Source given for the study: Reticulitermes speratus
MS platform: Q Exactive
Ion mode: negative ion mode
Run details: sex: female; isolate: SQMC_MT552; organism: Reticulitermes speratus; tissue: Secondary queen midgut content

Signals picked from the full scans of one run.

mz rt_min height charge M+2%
328.885 10.82 6.9e4 - -
336.880 10.82 4.3e4 - -
325.833 10.82 3.8e4 - -
379.877 11.06 3.9e4 - -
476.278 11.18 5.4e4 - -
698.911 11.44 8.1e4 - -
792.897 11.69 6.7e4 - -
349.205 11.88 3.8e5 1 -
417.193 11.88 4.5e4 - -
337.206 11.94 1.0e5 1 -
528.273 11.97 5.3e4 - -
339.200 12.10 1.2e6 1 5
407.187 12.10 1.1e5 1 -
485.130 12.10 4.5e4 - -
423.161 12.13 3.6e4 - -
572.260 12.22 3.6e4 - -
504.273 12.25 2.5e5 1 -
471.266 12.44 1.9e5 1 -
271.971 12.50 3.6e4 - -
474.834 12.62 4.5e4 - -
381.231 12.80 6.2e4 - -
339.200 12.86 5.0e5 1 4
407.187 12.86 4.4e4 - -
366.911 13.05 5.0e4 - -
233.947 13.32 3.6e4 - -
602.792 13.41 3.9e4 - -
618.765 13.41 3.6e4 - -
566.346 13.67 2.0e5 1 -
482.789 13.83 8.5e4 - -
488.807 13.83 7.9e4 - -
386.842 13.83 7.3e4 - -
326.830 13.83 7.1e4 - -
556.795 13.83 4.2e4 - -
275.880 13.93 4.5e4 - -
341.114 14.00 8.6e4 - -
478.293 14.14 4.3e5 1 -
546.281 14.14 5.3e4 - -
408.823 14.17 4.9e4 - -
283.910 14.27 4.6e4 - -
566.346 14.56 1.2e5 1 -
